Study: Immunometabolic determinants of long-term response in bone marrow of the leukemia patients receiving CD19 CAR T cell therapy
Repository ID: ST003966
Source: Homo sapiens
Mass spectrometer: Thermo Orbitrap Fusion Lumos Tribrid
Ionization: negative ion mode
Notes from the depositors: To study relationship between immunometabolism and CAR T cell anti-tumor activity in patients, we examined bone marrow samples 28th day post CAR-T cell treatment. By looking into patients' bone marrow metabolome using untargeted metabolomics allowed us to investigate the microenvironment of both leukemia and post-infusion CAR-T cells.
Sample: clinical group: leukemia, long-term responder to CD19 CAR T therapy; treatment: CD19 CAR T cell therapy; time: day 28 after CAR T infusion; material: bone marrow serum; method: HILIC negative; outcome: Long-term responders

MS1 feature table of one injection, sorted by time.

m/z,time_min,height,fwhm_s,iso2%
550.246,6.29,1.0e5,3,-
464.302,6.30,3.6e5,5,-
216.854,6.30,1.6e5,8,-
171.947,6.30,1.6e5,3,-
195.906,6.30,1.1e5,7,-
213.005,6.31,8.0e4,3,-
173.963,6.32,1.2e5,5,-
261.008,6.32,9.2e4,3,-
199.978,6.32,9.1e4,6,-
133.051,6.32,8.9e4,3,-
279.039,6.32,7.4e4,4,-
99.926,6.33,1.1e6,6,-
153.031,6.33,8.4e5,3,-
155.952,6.33,6.5e5,5,-
246.992,6.33,6.4e5,5,-
378.242,6.33,4.3e5,3,-
241.974,6.33,3.0e5,6,-
342.988,6.33,1.9e5,3,-
306.058,6.33,1.7e5,3,-
100.926,6.33,1.2e5,6,-
225.958,6.33,1.2e5,6,-
215.886,6.33,1.1e5,6,-
301.021,6.33,1.0e5,3,-
198.808,6.33,9.2e4,16,-
202.041,6.33,8.7e4,6,-
215.973,6.33,7.8e4,6,-
183.041,6.33,7.5e4,3,-
156.952,6.33,7.4e4,4,-
219.855,6.34,1.1e5,20,-
221.852,6.34,1.0e5,20,-
213.889,6.35,1.9e5,6,-
125.873,6.35,7.2e4,5,-
186.046,6.36,1.2e6,5,25
293.034,6.36,6.6e5,3,-
100.934,6.36,3.4e5,5,-
71.014,6.36,3.3e5,5,-
188.950,6.36,2.3e5,5,-
193.815,6.36,1.9e5,16,-
216.981,6.36,1.7e5,4,-
88.129,6.36,1.5e5,5,-
115.021,6.36,1.3e5,9,-
191.038,6.36,1.3e5,4,-
82.030,6.36,1.1e5,5,-
226.969,6.36,1.0e5,6,-
263.059,6.36,9.6e4,3,-
258.819,6.36,9.0e4,9,-
196.811,6.36,8.0e4,11,-
87.009,6.37,1.3e6,6,-
527.215,6.37,1.4e5,2,-
178.296,6.37,1.2e5,3,-
326.894,6.37,1.1e5,6,-
248.916,6.37,1.1e5,6,-
201.038,6.38,6.0e5,6,-
232.976,6.38,2.5e5,5,-
270.976,6.38,1.2e5,6,-
251.005,6.38,7.4e4,5,-
277.024,6.38,7.2e4,7,-
194.046,6.39,3.7e5,4,-
144.067,6.39,2.1e5,5,-
376.226,6.40,1.8e5,4,-
227.104,6.42,9.0e4,4,-
415.198,6.43,1.7e5,3,-
127.948,6.43,1.6e5,6,-
116.932,6.43,1.2e5,13,-
260.072,6.43,9.9e4,4,-
171.889,6.43,8.9e4,15,-
256.822,6.43,8.3e4,9,-
87.020,6.43,7.3e4,4,-
511.291,6.43,7.3e4,5,-
261.892,6.43,3.2e5,10,70
258.075,6.43,2.8e5,4,-
236.953,6.43,2.1e5,6,-
136.898,6.43,1.3e5,11,-
174.887,6.43,9.4e4,9,-
136.895,6.43,9.2e4,8,-
297.869,6.43,7.2e4,4,-
119.947,6.44,2.9e5,36,-
525.271,6.44,1.1e5,6,-
173.004,6.44,1.1e5,12,-
262.987,6.44,1.0e5,3,-
121.944,6.44,9.4e4,30,-
95.952,6.45,1.2e5,6,-
98.972,6.45,1.0e5,4,-
171.947,6.46,3.4e5,11,-
299.077,6.46,2.3e5,4,-
268.801,6.46,8.2e4,11,-
318.029,6.47,2.8e5,3,-
256.077,6.47,8.4e4,3,-
194.906,6.48,8.6e5,11,-
254.080,6.48,2.3e5,3,-
281.099,6.48,1.9e5,3,-
195.906,6.48,1.4e5,11,-
320.019,6.48,8.8e4,4,-
277.089,6.48,8.5e4,6,-
250.982,6.48,7.6e4,6,-
155.010,6.49,7.1e5,3,-
111.020,6.49,6.6e5,3,-
100.934,6.49,6.4e5,5,-
137.892,6.49,4.7e5,12,-
261.007,6.49,3.2e5,3,-
134.891,6.49,1.0e5,12,-
88.041,6.50,5.9e5,3,-
191.020,6.50,4.8e5,8,-
115.921,6.50,1.9e5,6,-
169.098,6.50,1.7e5,4,-
132.923,6.50,1.1e5,7,-
223.034,6.50,1.0e5,6,-
222.030,6.50,9.7e4,6,-
133.051,6.50,9.2e4,4,-
85.029,6.50,8.4e4,8,-
101.934,6.50,8.3e4,5,-
147.045,6.51,6.8e5,5,-
148.049,6.51,6.8e5,5,-
129.019,6.51,5.2e5,5,-
247.078,6.51,2.3e5,6,-
147.030,6.51,1.1e5,7,-
261.041,6.52,8.1e5,4,30
257.984,6.52,5.2e5,9,-
246.075,6.52,2.4e5,5,-
277.015,6.52,1.8e5,4,-
116.051,6.52,1.7e5,4,-
99.009,6.52,1.6e5,5,-
345.139,6.52,1.5e5,4,-
344.135,6.52,1.3e5,4,-
319.000,6.52,1.2e5,4,-
429.155,6.52,1.0e5,2,-
320.997,6.52,9.0e4,4,-
239.060,6.52,8.8e4,4,-
279.012,6.52,7.8e4,3,-
270.091,6.52,7.6e4,5,-
259.018,6.52,7.6e4,3,-
303.018,6.52,7.2e4,3,-
142.066,6.52,7.1e4,4,-
288.966,6.53,3.2e5,4,-
285.086,6.53,2.1e5,4,-
232.976,6.53,1.7e5,4,-
367.105,6.53,1.3e5,5,-
278.981,6.53,1.1e5,6,-
174.017,6.53,1.1e5,4,-
383.146,6.53,8.7e4,4,-
315.096,6.53,7.2e4,4,-
179.056,6.54,7.0e5,6,-
159.939,6.54,1.8e5,26,-
148.991,6.54,8.3e4,12,-
156.945,6.54,8.1e4,14,-
165.019,6.54,7.2e4,14,-
269.088,6.55,7.0e5,6,-
113.024,6.55,2.7e5,9,-
293.049,6.55,1.1e5,6,-
174.934,6.55,8.2e4,11,-
132.012,6.55,7.1e4,9,-
242.052,6.56,6.0e5,7,-
188.093,6.56,4.1e5,5,-
143.035,6.56,1.8e5,8,-
216.088,6.56,1.1e5,5,-
289.992,6.56,8.6e4,22,-
243.018,6.56,8.3e4,3,-
186.077,6.57,4.2e5,3,-
245.984,6.57,1.1e5,11,-
137.036,6.57,1.0e5,4,-
244.083,6.57,9.9e4,10,-
201.088,6.58,6.1e5,3,-
98.025,6.58,3.8e5,10,-
117.019,6.58,3.6e5,11,-
298.070,6.58,3.2e5,15,34
283.079,6.58,3.1e5,5,-
149.045,6.58,2.1e5,3,-
183.077,6.58,1.8e5,3,-
245.139,6.58,1.6e5,3,-
325.089,6.58,1.5e5,8,-
341.197,6.58,1.3e5,3,-
199.098,6.58,1.2e5,8,-
313.046,6.58,8.5e4,3,-
128.035,6.58,7.8e4,8,-
355.013,6.58,7.1e4,3,-
131.035,6.59,9.0e5,3,-
171.066,6.59,6.9e5,3,-
187.098,6.59,6.6e5,3,-
197.082,6.59,6.0e5,3,-
190.051,6.59,3.2e5,4,-
147.066,6.59,3.1e5,3,-
245.043,6.59,3.0e5,15,-
211.098,6.59,2.8e5,3,-
207.077,6.59,2.3e5,4,-
181.014,6.59,2.1e5,2,-
243.124,6.59,2.0e5,3,-
127.076,6.59,1.9e5,3,-
217.048,6.59,1.7e5,3,-
144.045,6.59,1.7e5,6,-
339.182,6.59,1.3e5,3,-
87.045,6.59,1.1e5,3,-
277.069,6.59,9.7e4,3,-
146.061,6.59,9.5e4,4,-
227.973,6.59,8.9e4,11,-
247.040,6.59,8.7e4,15,-
95.976,6.59,8.7e4,2,-
178.037,6.59,7.5e4,3,-
181.072,6.59,7.1e4,3,-
271.963,6.60,6.0e5,3,-
173.082,6.60,4.1e5,2,-
272.969,6.60,2.3e5,3,-
165.148,6.60,1.9e5,6,-
202.929,6.60,1.7e5,3,-
185.082,6.60,1.7e5,4,-
203.935,6.60,7.8e4,2,-
105.016,6.61,6.5e5,2,-
174.077,6.63,1.0e5,2,-
159.066,6.64,3.2e5,3,-
112.989,6.64,1.4e5,27,-
321.147,6.64,9.1e4,4,-
211.061,6.64,8.0e4,2,-
128.072,6.65,5.3e5,6,-
168.060,6.66,1.2e5,5,-
219.077,6.66,7.7e4,26,-
226.996,6.67,8.6e4,12,-
102.056,6.67,7.7e4,4,-
539.250,6.68,9.1e4,4,-
176.093,6.68,8.4e4,5,-
145.014,6.68,4.4e5,4,-
171.027,6.69,2.5e5,19,-
146.983,6.69,1.7e5,13,-
155.010,6.71,1.8e5,3,-
111.020,6.71,1.7e5,4,-
156.053,6.72,3.8e5,14,-
90.028,6.73,1.2e6,7,-
415.068,6.73,3.6e5,3,30
189.041,6.73,3.3e5,4,-
313.120,6.73,1.9e5,3,-
439.113,6.73,1.3e5,4,-
393.086,6.73,1.0e5,3,-
155.002,6.74,2.5e5,22,-
286.000,6.74,2.3e5,21,-
179.038,6.74,2.3e5,23,-
186.077,6.74,2.0e5,3,-
328.152,6.74,8.6e4,7,-
88.040,6.75,1.6e5,3,-
188.093,6.75,1.1e5,3,-
72.993,6.75,1.1e5,32,-
194.906,6.76,9.1e5,7,-
208.935,6.76,7.6e5,7,-
199.059,6.76,4.9e5,16,-
218.103,6.76,3.8e5,3,-
210.932,6.76,3.1e5,7,-
232.925,6.76,2.8e5,7,-
286.912,6.76,2.4e5,6,-
195.906,6.76,1.6e5,6,-
341.966,6.76,1.6e5,7,-
218.093,6.76,1.4e5,13,-
290.969,6.76,1.4e5,6,-
235.954,6.76,1.1e5,7,-
188.046,6.76,1.0e5,6,-
288.909,6.76,9.1e4,7,-
209.934,6.76,8.0e4,6,-
118.969,6.76,7.4e4,14,-
212.090,6.77,8.4e5,5,-
131.091,6.77,6.5e5,6,-
298.141,6.77,1.6e5,6,-
94.981,6.77,1.6e5,23,-
116.010,6.77,1.6e5,11,-
325.184,6.77,1.3e5,25,-
182.032,6.77,1.2e5,13,-
294.094,6.77,9.4e4,6,-
224.056,6.77,8.3e4,11,-
238.072,6.77,7.6e4,6,-
119.017,6.78,5.2e5,20,-
116.972,6.78,2.3e5,14,-
170.833,6.78,1.1e5,7,-
309.171,6.78,7.6e4,27,-
217.003,6.79,4.7e5,11,-
146.966,6.79,4.5e5,7,-
113.989,6.79,1.3e5,28,-
272.883,6.79,1.9e5,6,-
96.976,6.79,1.8e5,11,-
196.902,6.79,9.6e4,7,-
115.004,6.80,1.9e5,12,-
172.958,6.81,4.3e5,8,-
98.972,6.81,1.6e5,10,-
217.048,6.81,1.1e5,3,-
108.902,6.81,7.2e4,2,-
87.020,6.82,4.2e5,3,-
196.994,6.82,2.2e5,5,-
269.088,6.82,1.8e5,2,-
202.939,6.82,1.4e5,3,-
154.947,6.82,1.2e5,8,-
174.002,6.82,1.0e5,2,-
221.031,6.83,3.7e5,2,-
181.072,6.83,3.5e5,3,-
132.946,6.83,2.2e5,3,-
217.012,6.83,9.5e4,2,-
228.064,6.84,1.9e5,4,-
382.956,6.87,1.2e5,6,-
744.855,6.87,9.9e4,3,-
552.897,6.87,8.7e4,3,-
480.933,6.87,7.9e4,6,-
142.975,6.88,8.7e5,5,7
646.877,6.88,4.2e5,4,54
132.946,6.88,2.3e5,10,-
356.941,6.88,1.6e5,4,-
338.929,6.88,1.3e5,5,-
394.252,6.88,9.3e4,5,-
436.907,6.88,8.9e4,5,-
157.262,6.88,8.3e4,2,-
454.919,6.89,1.8e5,4,-
171.007,6.89,1.0e5,5,-
134.944,6.89,8.2e4,13,-
178.297,6.90,7.3e4,2,-
434.948,6.91,1.8e5,10,-
210.963,6.92,2.9e5,8,-
336.971,6.92,2.7e5,11,14
138.013,6.92,1.5e5,3,-
238.994,6.92,1.4e5,15,-
221.031,6.93,5.3e5,3,-
184.098,6.93,4.9e5,3,-
283.080,6.93,1.6e5,5,-
328.901,6.94,1.1e5,11,-
159.965,6.94,9.5e4,8,-
87.020,6.95,7.7e5,5,-
160.061,6.95,1.8e5,4,-
201.013,6.96,7.3e4,6,-
246.021,6.97,9.4e5,4,8
328.107,6.97,2.2e5,4,-
335.051,6.97,1.8e5,3,-
248.995,6.97,1.7e5,4,-
276.031,6.97,1.6e5,4,-
441.975,6.97,8.5e4,4,-
230.047,6.98,4.9e5,4,5
221.976,6.98,1.3e5,4,-
233.021,6.98,1.3e5,4,-
319.077,6.98,1.0e5,3,-
260.057,6.98,9.1e4,5,-
322.009,6.98,7.2e4,4,-
116.928,7.01,9.3e5,4,-
90.028,7.01,9.2e5,9,-
144.067,7.01,2.4e5,5,-
196.994,7.02,2.7e5,11,-
155.083,7.02,2.4e5,4,-
234.976,7.02,1.4e5,18,-
256.961,7.02,8.9e4,8,-
75.009,7.03,7.6e5,24,-
123.902,7.04,8.4e4,17,-
236.953,7.05,2.5e5,7,-
208.935,7.06,1.9e5,7,-
129.031,7.06,1.4e5,5,-
245.043,7.06,1.3e5,12,-
210.931,7.06,9.8e4,8,-
174.002,7.06,9.5e4,10,-
250.982,7.06,7.7e4,8,-
172.958,7.07,6.1e5,16,-
194.906,7.07,3.3e5,6,-
146.966,7.07,3.2e5,6,-
232.925,7.07,2.0e5,9,-
154.947,7.07,1.8e5,15,-
174.954,7.07,9.1e4,13,-
86.025,7.07,8.2e4,8,-
272.883,7.07,7.7e4,6,-
286.912,7.07,7.3e4,5,-
194.989,7.07,7.1e4,16,-
116.010,7.08,1.9e5,5,-
117.929,7.08,1.8e5,15,-
96.976,7.08,1.8e5,19,-
160.062,7.08,1.6e5,4,-
313.120,7.08,9.9e4,4,-
114.934,7.08,8.2e4,14,-
119.947,7.08,7.6e4,12,-
158.939,7.09,1.1e6,17,-
159.939,7.09,1.3e5,16,-
174.934,7.09,8.7e4,16,-
98.972,7.10,2.4e5,11,-
199.058,7.10,4.2e5,15,-
217.048,7.10,3.0e5,8,35
171.947,7.10,1.7e5,10,-
99.926,7.10,1.2e5,16,-
157.087,7.11,7.1e4,22,-
116.010,7.13,5.1e5,3,-
181.037,7.13,1.9e5,3,-
116.035,7.14,6.5e5,3,-
296.099,7.14,2.5e5,3,-
74.025,7.14,1.8e5,3,-
198.038,7.14,9.0e4,3,-
103.040,7.15,6.1e5,2,-
116.010,7.16,6.2e5,5,-
112.989,7.16,1.6e5,8,-
276.943,7.16,7.3e4,9,-
254.961,7.17,1.6e5,11,-
191.020,7.17,8.7e4,14,-
124.122,7.18,9.7e5,47,-
115.004,7.18,8.0e5,8,-
116.072,7.18,5.6e5,2,-
337.054,7.18,8.8e4,8,-
341.966,7.18,8.6e4,11,-
72.020,7.18,8.0e4,8,-
126.020,7.19,1.0e6,5,-
144.030,7.19,8.3e5,6,3
217.003,7.19,6.3e5,19,-
82.030,7.19,2.2e5,6,-
114.020,7.19,1.6e5,8,-
226.033,7.19,1.2e5,6,-
294.053,7.19,1.1e5,8,-
324.094,7.19,1.0e5,5,-
115.026,7.19,1.0e5,7,-
